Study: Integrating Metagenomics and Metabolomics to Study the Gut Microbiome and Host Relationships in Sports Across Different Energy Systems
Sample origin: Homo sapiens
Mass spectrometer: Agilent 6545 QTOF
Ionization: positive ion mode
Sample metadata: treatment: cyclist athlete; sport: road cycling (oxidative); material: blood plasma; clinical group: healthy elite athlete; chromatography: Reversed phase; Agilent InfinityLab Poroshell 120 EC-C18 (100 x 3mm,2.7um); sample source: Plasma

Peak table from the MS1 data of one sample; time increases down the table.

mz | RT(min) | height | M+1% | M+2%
927.724 | 17.29 | 1.5e3 | - | -
512.416 | 17.29 | 1.5e3 | - | -
910.519 | 17.31 | 3.2e3 | 49 | -
854.655 | 17.31 | 2.8e3 | 55 | -
699.597 | 17.31 | 2.7e3 | - | -
563.501 | 17.31 | 2.6e3 | - | -
796.697 | 17.31 | 2.3e3 | - | -
1074.306 | 17.31 | 2.1e3 | - | -
856.719 | 17.31 | 1.8e3 | - | -
897.455 | 17.33 | 4.1e3 | - | -
333.335 | 17.33 | 4.0e3 | - | -
850.785 | 17.33 | 3.9e3 | 56 | -
876.801 | 17.33 | 3.1e3 | 68 | -
822.756 | 17.33 | 2.9e3 | - | -
898.650 | 17.33 | 2.9e3 | - | -
402.359 | 17.33 | 2.8e3 | - | -
1072.308 | 17.33 | 2.6e3 | - | -
798.670 | 17.33 | 2.2e3 | - | -
573.450 | 17.33 | 1.9e3 | - | -
616.461 | 17.33 | 1.8e3 | - | -
279.159 | 17.34 | 6.7e3 | - | -
907.497 | 17.34 | 6.1e3 | - | -
691.567 | 17.34 | 5.0e3 | - | -
430.389 | 17.34 | 3.4e3 | - | -
561.488 | 17.34 | 2.9e3 | - | -
445.120 | 17.34 | 2.4e3 | - | -
875.791 | 17.34 | 2.0e3 | - | -
721.585 | 17.34 | 2.0e3 | - | -
121.040 | 17.36 | 6.9e3 | - | -
93.034 | 17.36 | 5.8e3 | - | -
586.453 | 17.36 | 4.0e3 | - | -
429.241 | 17.36 | 3.3e3 | - | -
155.070 | 17.36 | 3.0e3 | - | -
601.481 | 17.36 | 2.8e3 | - | -
890.808 | 17.36 | 2.2e3 | - | -
1014.764 | 17.36 | 2.1e3 | - | -
863.792 | 17.36 | 2.1e3 | - | -
792.705 | 17.36 | 1.9e3 | - | -
753.563 | 17.36 | 1.8e3 | - | -
892.514 | 17.36 | 1.8e3 | - | -
230.248 | 17.36 | 1.7e3 | - | -
855.576 | 17.38 | 6.7e3 | - | -
579.498 | 17.38 | 4.4e3 | - | -
883.640 | 17.38 | 3.9e3 | - | -
971.744 | 17.38 | 3.1e3 | - | -
753.584 | 17.38 | 2.2e3 | - | -
796.741 | 17.38 | 2.2e3 | - | -
1068.650 | 17.38 | 2.2e3 | - | -
107.085 | 17.38 | 2.2e3 | - | -
902.816 | 17.38 | 2.0e3 | - | -
675.510 | 17.38 | 1.8e3 | - | -
898.611 | 17.38 | 1.7e3 | - | -
516.424 | 17.39 | 5.8e3 | 37 | -
1058.280 | 17.39 | 3.0e3 | 76 | -
549.412 | 17.39 | 2.5e3 | - | -
868.630 | 17.39 | 2.1e3 | 127 | -
767.661 | 17.39 | 2.1e3 | - | -
620.494 | 17.39 | 2.0e3 | - | -
994.257 | 17.39 | 1.8e3 | - | -
736.576 | 17.39 | 1.7e3 | - | -
740.678 | 17.39 | 1.6e3 | - | -
101.060 | 17.41 | 7.9e3 | - | -
393.299 | 17.41 | 6.7e3 | - | -
883.496 | 17.41 | 6.6e3 | - | -
948.468 | 17.41 | 6.3e3 | - | -
371.316 | 17.41 | 6.1e3 | - | -
111.044 | 17.41 | 4.7e3 | - | -
924.273 | 17.41 | 4.3e3 | 86 | 75
355.285 | 17.41 | 3.0e3 | - | -
393.322 | 17.41 | 2.2e3 | - | -
866.530 | 17.41 | 1.9e3 | - | -
601.527 | 17.43 | 5.0e3 | 43 | -
822.599 | 17.43 | 4.1e3 | - | -
629.379 | 17.43 | 3.8e3 | - | -
778.588 | 17.43 | 3.0e3 | - | -
809.705 | 17.43 | 2.0e3 | - | -
210.185 | 17.43 | 1.9e3 | - | -
809.741 | 17.43 | 1.8e3 | - | -
779.543 | 17.44 | 6.1e3 | - | -
312.327 | 17.44 | 5.5e3 | - | -
970.740 | 17.44 | 3.6e3 | 94 | -
976.494 | 17.44 | 3.0e3 | - | -
797.589 | 17.46 | 5.9e3 | - | -
755.544 | 17.46 | 2.2e3 | - | -
928.697 | 17.46 | 1.8e3 | - | -
597.450 | 17.46 | 1.7e3 | - | -
728.523 | 17.46 | 1.7e3 | - | -
628.376 | 17.48 | 6.3e3 | - | -
327.382 | 17.48 | 3.9e3 | - | -
748.610 | 17.48 | 2.4e3 | - | -
774.544 | 17.48 | 2.1e3 | - | -
776.603 | 17.48 | 2.0e3 | - | -
923.471 | 17.48 | 1.9e3 | - | -
854.623 | 17.49 | 3.6e3 | - | -
862.787 | 17.49 | 3.0e3 | - | -
974.480 | 17.49 | 3.0e3 | - | -
674.532 | 17.49 | 2.9e3 | - | -
842.620 | 17.49 | 1.7e3 | - | -
884.312 | 17.49 | 1.7e3 | - | -
573.452 | 17.49 | 1.5e3 | - | -
537.396 | 17.51 | 5.3e3 | - | -
567.418 | 17.51 | 3.1e3 | - | -
824.769 | 17.51 | 2.6e3 | - | -
109.101 | 17.53 | 7.2e3 | - | -
299.351 | 17.53 | 6.3e3 | - | -
121.101 | 17.53 | 5.6e3 | - | -
515.414 | 17.53 | 5.4e3 | - | -
71.086 | 17.53 | 3.3e3 | - | -
279.094 | 17.53 | 2.7e3 | - | -
447.346 | 17.53 | 2.4e3 | - | -
137.133 | 17.53 | 2.1e3 | - | -
256.301 | 17.53 | 2.0e3 | - | -
1054.297 | 17.53 | 1.6e3 | - | -
156.139 | 17.54 | 8.4e3 | - | -
128.107 | 17.54 | 8.2e3 | - | -
776.234 | 17.54 | 8.1e3 | 68 | 72
170.155 | 17.54 | 8.1e3 | - | -
69.070 | 17.54 | 6.7e3 | - | -
296.296 | 17.54 | 6.7e3 | - | -
135.117 | 17.54 | 5.6e3 | - | -
1000.791 | 17.54 | 5.1e3 | 78 | -
100.076 | 17.54 | 5.0e3 | - | -
149.132 | 17.54 | 4.9e3 | - | -
340.388 | 17.54 | 4.7e3 | - | -
431.353 | 17.54 | 4.4e3 | - | -
111.117 | 17.54 | 4.2e3 | - | -
95.086 | 17.54 | 4.0e3 | - | -
139.112 | 17.54 | 3.9e3 | - | -
111.080 | 17.54 | 3.6e3 | - | -
123.117 | 17.54 | 3.3e3 | - | -
265.253 | 17.54 | 2.9e3 | - | -
81.070 | 17.54 | 2.7e3 | - | -
656.511 | 17.54 | 2.6e3 | - | -
212.237 | 17.54 | 2.2e3 | - | -
304.333 | 17.54 | 2.0e3 | - | -
790.691 | 17.54 | 1.7e3 | - | -
835.240 | 17.56 | 7.8e3 | 52 | -
107.086 | 17.56 | 3.5e3 | - | -
532.441 | 17.56 | 3.5e3 | - | -
149.058 | 17.56 | 3.3e3 | - | -
398.343 | 17.56 | 3.2e3 | - | -
898.316 | 17.56 | 2.7e3 | - | -
776.584 | 17.56 | 2.4e3 | - | -
163.148 | 17.56 | 2.3e3 | - | -
948.501 | 17.56 | 1.9e3 | - | -
850.642 | 17.56 | 1.5e3 | - | -
674.507 | 17.58 | 4.1e3 | - | -
399.251 | 17.58 | 1.9e3 | - | -
129.018 | 17.58 | 1.8e3 | - | -
816.704 | 17.58 | 1.7e3 | - | -
754.569 | 17.59 | 3.7e3 | - | -
682.636 | 17.59 | 3.4e3 | - | -
777.590 | 17.59 | 2.1e3 | - | -
825.655 | 17.59 | 2.0e3 | - | -
823.606 | 17.59 | 1.9e3 | - | -
769.710 | 17.59 | 1.6e3 | - | -
920.456 | 17.61 | 4.0e3 | - | -
778.575 | 17.61 | 3.7e3 | - | -
865.490 | 17.61 | 2.6e3 | - | -
770.679 | 17.61 | 2.4e3 | - | -
102.091 | 17.61 | 2.1e3 | - | -
898.612 | 17.61 | 1.3e3 | - | -
228.269 | 17.62 | 3.7e3 | - | -
800.671 | 17.62 | 2.9e3 | - | -
755.602 | 17.62 | 2.4e3 | - | -
721.588 | 17.62 | 2.4e3 | - | -
898.462 | 17.62 | 2.1e3 | - | -
813.740 | 17.62 | 1.8e3 | - | -
884.666 | 17.62 | 1.8e3 | - | -
326.400 | 17.62 | 1.5e3 | - | -
347.178 | 17.64 | 5.0e3 | - | -
730.540 | 17.64 | 3.9e3 | - | -
816.634 | 17.64 | 3.2e3 | - | -
850.559 | 17.64 | 2.7e3 | - | -
865.527 | 17.64 | 2.4e3 | 81 | -
812.755 | 17.64 | 1.8e3 | - | -
820.679 | 17.64 | 1.7e3 | - | -
801.622 | 17.64 | 1.4e3 | - | -
807.634 | 17.66 | 6.7e3 | - | -
972.466 | 17.66 | 4.3e3 | 67 | -
849.550 | 17.66 | 2.5e3 | - | -
712.546 | 17.66 | 2.5e3 | - | -
755.573 | 17.66 | 2.1e3 | - | -
854.290 | 17.66 | 1.5e3 | - | -
458.350 | 17.66 | 1.4e3 | - | -
821.585 | 17.67 | 2.6e3 | - | -
876.567 | 17.67 | 2.1e3 | 62 | -
706.587 | 17.67 | 2.1e3 | - | -
868.965 | 17.67 | 1.9e3 | - | -
716.523 | 17.67 | 1.8e3 | - | -
862.511 | 17.67 | 1.7e3 | - | -
859.534 | 17.67 | 1.4e3 | - | -
823.638 | 17.69 | 3.1e3 | - | -
740.523 | 17.69 | 2.0e3 | - | -
774.543 | 17.69 | 2.0e3 | - | -
857.584 | 17.69 | 1.3e3 | - | -
711.542 | 17.71 | 5.0e3 | - | -
872.541 | 17.71 | 4.2e3 | - | -
755.542 | 17.71 | 2.7e3 | - | -
733.611 | 17.71 | 2.4e3 | - | -
794.061 | 17.71 | 2.4e3 | 74 | -
670.469 | 17.71 | 2.2e3 | - | -
627.537 | 17.71 | 1.6e3 | - | -
757.620 | 17.72 | 5.6e3 | - | -
371.101 | 17.72 | 5.4e3 | - | -
922.468 | 17.72 | 3.4e3 | - | -
921.458 | 17.72 | 3.0e3 | - | -
147.066 | 17.72 | 2.7e3 | - | -
835.662 | 17.72 | 2.6e3 | - | -
815.695 | 17.72 | 2.5e3 | - | -
724.532 | 17.72 | 2.1e3 | - | -
874.556 | 17.72 | 2.0e3 | - | -
297.083 | 17.72 | 1.8e3 | - | -
830.622 | 17.72 | 1.8e3 | - | -
721.555 | 17.72 | 1.7e3 | - | -
825.559 | 17.74 | 4.2e3 | - | -
221.085 | 17.74 | 3.1e3 | - | -
773.653 | 17.74 | 3.1e3 | - | -
814.573 | 17.74 | 3.0e3 | - | -
223.064 | 17.74 | 2.8e3 | - | -
722.587 | 17.74 | 1.9e3 | - | -
692.567 | 17.74 | 1.8e3 | - | -
849.771 | 17.74 | 1.7e3 | - | -
512.418 | 17.74 | 1.3e3 | - | -
707.543 | 17.76 | 4.6e3 | 37 | -
624.447 | 17.76 | 3.2e3 | - | -
793.052 | 17.76 | 2.4e3 | - | -
731.646 | 17.76 | 2.2e3 | - | -
807.690 | 17.76 | 2.2e3 | - | -
758.216 | 17.76 | 2.1e3 | - | -
850.668 | 17.76 | 2.1e3 | - | -
866.515 | 17.76 | 1.9e3 | - | -
776.609 | 17.76 | 1.9e3 | - | -
828.607 | 17.76 | 1.7e3 | - | -
831.634 | 17.76 | 1.6e3 | - | -
790.620 | 17.77 | 7.4e3 | - | -
391.285 | 17.77 | 4.3e3 | - | -
341.018 | 17.77 | 3.9e3 | - | -
824.613 | 17.77 | 3.5e3 | - | -
851.562 | 17.77 | 1.4e3 | - | -
149.045 | 17.79 | 7.5e3 | - | -
800.614 | 17.79 | 3.4e3 | - | -
149.058 | 17.79 | 3.1e3 | - | -
417.035 | 17.79 | 2.8e3 | - | -
728.522 | 17.79 | 2.5e3 | - | -
753.582 | 17.79 | 2.3e3 | - | -
716.559 | 17.79 | 2.1e3 | - | -
770.513 | 17.79 | 2.0e3 | - | -
816.589 | 17.81 | 5.3e3 | 62 | -
765.558 | 17.81 | 3.4e3 | - | -
738.555 | 17.81 | 2.5e3 | - | -
873.544 | 17.81 | 2.5e3 | - | -
801.683 | 17.81 | 2.2e3 | - | -
821.657 | 17.81 | 1.8e3 | - | -
826.600 | 17.81 | 1.5e3 | - | -
798.633 | 17.82 | 5.5e3 | - | -
659.481 | 17.82 | 5.3e3 | 73 | -
822.596 | 17.82 | 3.6e3 | - | -
62.929 | 17.82 | 3.0e3 | - | -
837.676 | 17.82 | 2.2e3 | - | -
779.574 | 17.82 | 2.1e3 | - | -
839.635 | 17.84 | 4.5e3 | - | -
834.653 | 17.84 | 3.9e3 | - | -
791.631 | 17.84 | 3.2e3 | - | -
748.610 | 17.84 | 2.7e3 | - | -
833.525 | 17.84 | 2.4e3 | - | -
846.540 | 17.84 | 2.1e3 | - | -
717.591 | 17.84 | 1.7e3 | - | -
312.327 | 17.86 | 5.9e3 | - | -
826.561 | 17.86 | 2.4e3 | - | -
809.725 | 17.86 | 1.7e3 | - | -
445.121 | 17.87 | 6.4e3 | - | -
889.526 | 17.87 | 3.8e3 | - | -
281.248 | 17.87 | 3.8e3 | - | -
446.121 | 17.87 | 3.2e3 | - | -
100.968 | 17.87 | 2.9e3 | - | -
776.583 | 17.87 | 2.6e3 | - | -
177.113 | 17.87 | 2.0e3 | - | -
844.519 | 17.87 | 1.8e3 | - | -
467.101 | 17.87 | 1.8e3 | - | -
429.089 | 17.89 | 3.9e3 | - | -
86.941 | 17.89 | 2.8e3 | - | -
840.638 | 17.89 | 2.6e3 | - | -
890.516 | 17.89 | 2.3e3 | 91 | -
928.480 | 17.89 | 2.2e3 | - | -
139.988 | 17.89 | 2.2e3 | - | -
874.500 | 17.89 | 2.1e3 | - | -
719.579 | 17.89 | 1.7e3 | - | -
960.422 | 17.89 | 1.7e3 | - | -
799.539 | 17.91 | 7.0e3 | 64 | 49
702.215 | 17.91 | 5.6e3 | 63 | 46
118.967 | 17.91 | 4.8e3 | - | -
59.050 | 17.91 | 3.8e3 | - | -
371.101 | 17.91 | 2.5e3 | - | -
952.482 | 17.91 | 2.3e3 | - | -
800.577 | 17.91 | 2.1e3 | - | -
872.498 | 17.91 | 2.0e3 | - | -
986.429 | 17.91 | 1.8e3 | - | -
872.532 | 17.91 | 1.6e3 | - | -
878.492 | 17.91 | 1.5e3 | - | -
87.937 | 17.92 | 5.2e3 | - | -
890.524 | 17.92 | 2.9e3 | 70 | -
1034.429 | 17.92 | 2.7e3 | 51 | 66
873.497 | 17.92 | 2.3e3 | 84 | -
874.467 | 17.92 | 1.7e3 | - | -
930.488 | 17.92 | 1.7e3 | - | -
336.326 | 17.92 | 1.4e3 | - | -
900.513 | 17.92 | 1.3e3 | - | -
250.863 | 17.94 | 5.9e3 | - | -
888.519 | 17.94 | 5.1e3 | - | -
252.858 | 17.94 | 4.8e3 | - | -
800.035 | 17.94 | 3.3e3 | 81 | -
811.030 | 17.94 | 3.3e3 | - | -
151.871 | 17.94 | 3.1e3 | - | -
485.358 | 17.94 | 2.5e3 | - | -
184.088 | 17.94 | 2.4e3 | - | -
1010.428 | 17.94 | 2.1e3 | - | -
103.955 | 17.94 | 2.0e3 | - | -
792.652 | 17.94 | 1.7e3 | - | -
885.995 | 17.94 | 1.6e3 | - | -
815.544 | 17.94 | 1.4e3 | - | -
812.033 | 17.95 | 3.9e3 | 106 | -
863.497 | 17.95 | 3.8e3 | - | -
813.548 | 17.95 | 3.4e3 | 65 | -
75.954 | 17.95 | 3.1e3 | - | -
361.167 | 17.95 | 2.6e3 | - | -
717.589 | 17.95 | 2.3e3 | - | -
776.571 | 17.95 | 2.3e3 | - | -
984.421 | 17.95 | 2.0e3 | 69 | -
1008.427 | 17.95 | 2.0e3 | - | -
77.949 | 17.95 | 1.8e3 | - | -
728.568 | 17.95 | 1.6e3 | - | -
954.487 | 17.95 | 1.6e3 | - | -
758.345 | 17.95 | 1.5e3 | - | -
799.030 | 17.97 | 3.5e3 | - | -
79.938 | 17.97 | 3.4e3 | - | -
526.331 | 17.97 | 3.1e3 | - | -
117.091 | 17.97 | 2.6e3 | - | -
1032.428 | 17.97 | 2.5e3 | 70 | -
90.933 | 17.97 | 2.5e3 | - | -
733.610 | 17.97 | 2.3e3 | - | -
57.943 | 17.97 | 1.4e3 | - | -
737.605 | 17.97 | 1.4e3 | - | -
502.330 | 17.99 | 3.6e3 | - | -
865.492 | 17.99 | 3.2e3 | - | -
899.498 | 17.99 | 2.1e3 | - | -
494.712 | 17.99 | 1.8e3 | - | -
150.863 | 17.99 | 1.6e3 | - | -
135.117 | 17.99 | 1.6e3 | - | -
887.006 | 17.99 | 1.4e3 | - | -
84.946 | 18.00 | 5.8e3 | - | -
337.168 | 18.00 | 4.1e3 | - | -
773.622 | 18.00 | 3.9e3 | - | -
506.361 | 18.00 | 2.8e3 | - | -
575.504 | 18.00 | 2.4e3 | - | -
599.505 | 18.00 | 2.4e3 | - | -
91.940 | 18.00 | 2.2e3 | - | -
764.599 | 18.00 | 1.6e3 | - | -
194.853 | 18.00 | 1.5e3 | - | -
59.931 | 18.02 | 5.0e3 | - | -
93.956 | 18.02 | 3.2e3 | - | -
728.582 | 18.02 | 1.9e3 | - | -
74.938 | 18.04 | 3.7e3 | - | -
76.933 | 18.04 | 2.1e3 | - | -
352.341 | 18.04 | 2.1e3 | - | -
826.547 | 18.04 | 2.1e3 | - | -
104.953 | 18.04 | 1.5e3 | - | -
841.489 | 18.04 | 1.4e3 | - | -
77.958 | 18.04 | 1.2e3 | - | -
99.968 | 18.05 | 4.1e3 | - | -
215.889 | 18.05 | 2.0e3 | - | -
887.561 | 18.05 | 1.8e3 | - | -
868.515 | 18.05 | 1.8e3 | - | -
279.094 | 18.05 | 1.8e3 | - | -
92.948 | 18.05 | 1.2e3 | - | -
923.493 | 18.07 | 2.1e3 | - | -
629.380 | 18.07 | 2.0e3 | - | -
851.545 | 18.07 | 1.7e3 | - | -
794.057 | 18.07 | 1.3e3 | - | -
762.676 | 18.07 | 1.2e3 | - | -
864.490 | 18.09 | 4.9e3 | - | -
406.329 | 18.09 | 2.4e3 | - | -
504.346 | 18.09 | 2.4e3 | - | -
102.092 | 18.09 | 2.1e3 | - | -
924.492 | 18.09 | 2.0e3 | - | -
878.475 | 18.09 | 1.5e3 | - | -
877.483 | 18.09 | 1.4e3 | - | -
815.700 | 18.09 | 1.3e3 | - | -
503.333 | 18.09 | 1.3e3 | - | -
243.884 | 18.10 | 1.7e3 | - | -
867.504 | 18.10 | 1.6e3 | - | -
64.928 | 18.10 | 1.5e3 | - | -
216.912 | 18.10 | 1.3e3 | - | -
850.543 | 18.12 | 2.0e3 | - | -
788.542 | 18.12 | 1.9e3 | - | -
661.530 | 18.12 | 1.6e3 | - | -
77.039 | 18.12 | 1.5e3 | - | -
852.557 | 18.12 | 1.4e3 | - | -
842.497 | 18.12 | 1.3e3 | - | -
303.218 | 18.12 | 1.2e3 | - | -
